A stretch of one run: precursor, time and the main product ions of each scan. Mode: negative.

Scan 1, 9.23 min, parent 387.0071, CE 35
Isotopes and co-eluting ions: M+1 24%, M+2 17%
Product m/z  abundance
78.9572  136
96.9676  999
138.9779  42
168.9886  32
198.9992  156
289.0307  103

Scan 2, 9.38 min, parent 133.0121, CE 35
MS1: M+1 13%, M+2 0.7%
Product m/z  abundance
71.0121  431
72.0153  25
72.9914  84
89.0226  66
115.0017  999
116.0050  66
133.0121  400

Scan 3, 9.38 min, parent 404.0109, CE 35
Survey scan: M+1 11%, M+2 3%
Product m/z  abundance
79.9553  57
106.9788  54
124.0053  999
152.0002  878
195.9899  111

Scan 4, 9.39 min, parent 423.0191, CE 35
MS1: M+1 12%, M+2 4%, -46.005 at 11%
Product m/z  abundance
61.0085  34
88.9861  24
99.0068  329
101.0030  48
143.0135  52
161.0242  277
189.0191  92
219.0294  21
261.0406  45
263.0549  24
279.0509  999
307.0456  380

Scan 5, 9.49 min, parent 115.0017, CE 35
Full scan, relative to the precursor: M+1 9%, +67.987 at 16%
Product m/z  abundance
59.0123  42
68.9940  54
71.0120  999
71.0484  72
115.0015  144

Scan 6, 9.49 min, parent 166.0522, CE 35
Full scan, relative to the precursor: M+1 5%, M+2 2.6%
Product m/z  abundance
68.9939  155
79.9555  358
80.9633  26
122.0309  15
166.0522  999

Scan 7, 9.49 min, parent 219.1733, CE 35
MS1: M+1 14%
Product m/z  abundance
78.9570  7
219.1735  999

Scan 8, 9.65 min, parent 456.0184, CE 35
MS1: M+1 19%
Product m/z  abundance
79.9553  48
106.9788  41
124.0054  969
152.0003  999
195.9901  227

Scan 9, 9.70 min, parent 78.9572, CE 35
Product m/z  abundance
62.9623  5
78.9572  999

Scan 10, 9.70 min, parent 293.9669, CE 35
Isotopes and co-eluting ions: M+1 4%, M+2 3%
Product m/z  abundance
79.9553  73
80.9633  21
106.9787  47
124.0054  999
132.0278  23
152.0003  876
195.9896  110

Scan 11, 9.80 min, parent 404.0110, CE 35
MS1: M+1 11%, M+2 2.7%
Product m/z  abundance
79.9553  53
106.9787  39
124.0053  999
152.0002  865
195.9900  119

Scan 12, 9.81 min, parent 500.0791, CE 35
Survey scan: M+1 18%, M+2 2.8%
Product m/z  abundance
79.9552  49
106.9788  46
124.0053  999
152.0002  928
195.9900  141

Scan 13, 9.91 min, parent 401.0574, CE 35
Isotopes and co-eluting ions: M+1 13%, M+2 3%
Product m/z  abundance
58.0281  65
96.0071  544
96.9581  186
96.9912  33
102.0541  25
128.0332  999
129.0169  20
146.0438  239
155.0441  150
182.0437  262
226.0338  111
285.0707  192

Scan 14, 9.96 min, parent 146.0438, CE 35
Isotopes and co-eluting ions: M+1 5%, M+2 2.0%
Product m/z  abundance
59.0122  222
85.0275  457
87.0069  999
103.0574  516
107.1232  164
129.0168  382
129.0366  404

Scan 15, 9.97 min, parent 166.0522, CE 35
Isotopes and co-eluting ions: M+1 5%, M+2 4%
Product m/z  abundance
68.9940  145
79.9555  347
80.9633  30
122.9655  10
166.0522  999

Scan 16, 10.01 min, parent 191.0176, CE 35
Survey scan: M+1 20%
Product m/z  abundance
57.0329  64
71.0120  61
78.9570  30
85.0276  280
86.0310  29
87.0069  999
88.0100  52
103.0571  61
111.0069  989
112.0100  132
129.0171  70
129.0365  42
147.0474  39
191.0174  52

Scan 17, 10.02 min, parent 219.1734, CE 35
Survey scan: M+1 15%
Product m/z  abundance
219.0894  12
219.1735  999
219.2181  11
219.2467  5

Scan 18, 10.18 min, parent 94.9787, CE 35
Product m/z  abundance
76.9682  999
94.9787  783

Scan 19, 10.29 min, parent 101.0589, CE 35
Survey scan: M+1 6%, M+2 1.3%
Product m/z  abundance
56.9941  999
60.9914  556
73.0276  23
99.0410  46
101.0588  950

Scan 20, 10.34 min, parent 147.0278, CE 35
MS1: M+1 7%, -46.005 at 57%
Product m/z  abundance
59.0121  312
85.0275  429
87.0068  999
129.0172  402
147.0278  737

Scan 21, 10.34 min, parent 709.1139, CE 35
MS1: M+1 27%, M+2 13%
Product m/z  abundance
74.0230  84
96.9581  999
128.0332  549
143.0440  753
160.0053  250
177.0314  117
179.0441  270
197.0545  94
210.0865  281
254.0762  424
272.0869  642
288.0626  94
304.0591  133
306.0742  673

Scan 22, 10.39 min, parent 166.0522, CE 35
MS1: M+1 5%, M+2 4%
Product m/z  abundance
68.9940  109
78.9572  771
79.9555  360
80.9633  31
166.0522  999

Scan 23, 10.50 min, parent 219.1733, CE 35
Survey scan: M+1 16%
Product m/z  abundance
78.9573  6
96.9582  28
98.9540  20
98.9620  6
219.1734  999

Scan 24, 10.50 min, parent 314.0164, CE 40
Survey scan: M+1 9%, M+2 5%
Product m/z  abundance
80.9633  97
121.9895  138
124.0053  999
136.0049  190
145.0119  193
149.9846  953
152.0004  97
170.9911  323
182.0106  80
207.9903  390
219.9904  86
235.9846  117
247.9848  125
296.0066  97

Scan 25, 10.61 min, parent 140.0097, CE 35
Product m/z  abundance
74.9921  95
78.9572  999
122.9046  37
140.0096  55

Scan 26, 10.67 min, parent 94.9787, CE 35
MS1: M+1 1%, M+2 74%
Product m/z  abundance
76.9682  999
94.9787  766

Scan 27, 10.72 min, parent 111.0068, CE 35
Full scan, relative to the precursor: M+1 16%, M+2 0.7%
Product m/z  abundance
67.0171  235
68.0207  28
83.0119  40
85.0276  20
111.0068  999

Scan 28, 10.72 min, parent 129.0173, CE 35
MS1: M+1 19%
Product m/z  abundance
58.9922  203
68.9939  162
85.0276  999
86.0310  96
129.0168  61

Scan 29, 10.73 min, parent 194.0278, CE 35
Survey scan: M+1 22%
Product m/z  abundance
86.0310  141
87.0070  118
87.0343  411
88.0102  483
88.0378  96
89.0137  369
90.0174  66
96.9582  599
96.9675  118
112.0101  159
113.0135  999
114.0169  962
132.0273  89
194.0274  130

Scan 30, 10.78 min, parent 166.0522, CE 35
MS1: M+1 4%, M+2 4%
Product m/z  abundance
68.9940  117
79.9554  369
80.9633  38
122.9657  17
166.0521  999

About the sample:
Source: Mus musculus
Instrument: Thermo Q Exactive Orbitrap
Time: embryonic day 15
Genotype: Akita diabetic dam
Treatment: 13C-glucose infusion of dam for 3 hours
Material: fetal brain
Health: diabetic pregnancy (hyperglycemic)
Sample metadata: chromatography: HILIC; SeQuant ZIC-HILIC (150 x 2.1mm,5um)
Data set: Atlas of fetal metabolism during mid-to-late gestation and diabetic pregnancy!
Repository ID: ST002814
